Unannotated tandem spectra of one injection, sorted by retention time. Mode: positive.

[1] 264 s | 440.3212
97.068 | 18
115.073 | 36
117.091 | 60
173.117 | 26
175.131 | 54
226.985 | 8
228.157 | 12
231.158 | 12
233.171 | 30
249.163 | 15
251.162 | 14
261.066 | 12
267.100 | 11
274.955 | 16
285.111 | 14
286.124 | 10
324.162 | 9
346.072 | 10
347.240 | 36
388.053 | 9
397.055 | 12
405.279 | 16
406.288 | 9
423.297 | 24
425.293 | 18
425.344 | 10
429.127 | 9
440.320 | 100

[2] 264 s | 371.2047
80.949 | 7
121.994 | 10
168.041 | 12
206.925 | 10
231.165 | 12
233.057 | 5
237.147 | 10
240.083 | 9
246.135 | 12
274.066 | 9
289.102 | 8
299.100 | 8
300.140 | 7
305.893 | 10
319.662 | 9
369.205 | 6
371.202 | 100

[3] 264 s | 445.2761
117.093 | 2
121.065 | 1
128.060 | 2
131.070 | 1
133.085 | 2
149.012 | 1
176.131 | 2
177.114 | 2
227.114 | 1
246.891 | 1
259.175 | 1
273.108 | 2
275.116 | 1
309.017 | 1
311.153 | 2
322.998 | 1
323.187 | 1
328.940 | 1
329.190 | 1
338.080 | 1
345.913 | 2
346.125 | 2
382.937 | 2
389.257 | 1
403.130 | 2
410.183 | 2
443.272 | 1
445.278 | 100

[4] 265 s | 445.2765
102.065 | 3
173.091 | 2
193.002 | 3
209.066 | 2
236.919 | 3
243.150 | 3
246.985 | 4
281.916 | 4
283.123 | 4
294.916 | 2
305.078 | 3
323.028 | 3
337.107 | 3
341.983 | 3
344.227 | 3
349.908 | 3
358.963 | 3
359.010 | 3
362.978 | 2
371.233 | 3
387.948 | 3
425.305 | 3
427.302 | 2
429.335 | 2
438.145 | 4
443.191 | 3
443.265 | 6
445.276 | 100

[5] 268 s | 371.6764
89.058 | 5
200.078 | 5
207.080 | 5
213.086 | 4
219.096 | 5
220.101 | 4
220.125 | 4
257.106 | 5
265.813 | 5
275.100 | 4
277.960 | 4
279.069 | 4
286.145 | 4
286.189 | 5
313.660 | 9
315.140 | 6
320.662 | 8
327.651 | 22
328.151 | 6
335.663 | 6
340.657 | 16
341.661 | 4
349.664 | 13
351.656 | 4
354.150 | 4
356.132 | 5
369.693 | 5
371.675 | 100

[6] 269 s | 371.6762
171.016 | 11
171.120 | 10
180.929 | 13
181.013 | 8
186.079 | 10
188.059 | 10
188.960 | 8
190.994 | 8
207.084 | 9
215.120 | 11
218.094 | 9
247.087 | 8
253.014 | 6
278.048 | 7
285.139 | 11
288.088 | 7
288.124 | 10
293.120 | 13
310.058 | 9
329.049 | 11
340.179 | 12
340.657 | 24
343.079 | 36
349.655 | 12
350.079 | 11
357.088 | 7
361.669 | 11
371.679 | 100

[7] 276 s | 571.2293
85.027 | 1
85.060 | 1
97.032 | 1
105.073 | 1
109.030 | 1
117.069 | 4
118.076 | 1
127.039 | 1
147.054 | 4
159.116 | 18
160.115 | 2
177.090 | 1
177.128 | 8
201.125 | 1
213.084 | 1
231.051 | 2
305.161 | 2
306.178 | 1
323.175 | 14
324.177 | 8
327.183 | 1
389.160 | 1
476.975 | 1
526.503 | 2
527.012 | 1
527.236 | 2
569.293 | 6
571.228 | 100

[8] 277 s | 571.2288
81.068 | 5
90.971 | 4
95.081 | 4
117.096 | 5
145.041 | 10
147.055 | 9
159.115 | 31
160.121 | 5
177.126 | 14
187.118 | 7
200.986 | 4
231.049 | 7
283.212 | 4
285.159 | 4
323.172 | 20
324.176 | 4
327.163 | 4
333.213 | 4
337.116 | 5
384.873 | 5
446.847 | 4
509.246 | 5
520.173 | 5
526.504 | 15
527.011 | 5
527.249 | 5
569.296 | 23
571.227 | 100

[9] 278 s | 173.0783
96.050 | 9
126.974 | 16
129.048 | 10
132.001 | 7
150.013 | 10
163.080 | 8
173.080 | 100

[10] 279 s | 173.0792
130.946 | 7
137.042 | 9
137.133 | 8
144.942 | 6
150.018 | 8
173.078 | 100

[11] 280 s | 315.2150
109.068 | 7
149.062 | 17
169.084 | 7
185.111 | 8
199.004 | 12
213.011 | 11
241.109 | 7
245.997 | 14
258.838 | 9
263.003 | 7
265.978 | 9
267.912 | 8
271.153 | 9
274.719 | 8
277.293 | 5
293.043 | 16
313.197 | 97
313.237 | 6
315.217 | 100

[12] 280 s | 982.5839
97.100 | 13
133.087 | 26
140.067 | 14
147.092 | 20
151.062 | 19
171.113 | 11
217.038 | 15
324.151 | 12
343.129 | 16
368.116 | 11
376.905 | 10
408.920 | 18
460.093 | 20
569.005 | 12
591.133 | 10
614.156 | 14
628.818 | 11
654.773 | 13
699.486 | 21
717.497 | 16
726.200 | 14
766.104 | 18
772.894 | 11
780.519 | 11
917.355 | 19
936.538 | 10
943.546 | 32
982.575 | 100

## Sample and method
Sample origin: Citrus sinensis
Mass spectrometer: maXis 4G
Run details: extract: ethanol (100%); material: leaf
Dataset: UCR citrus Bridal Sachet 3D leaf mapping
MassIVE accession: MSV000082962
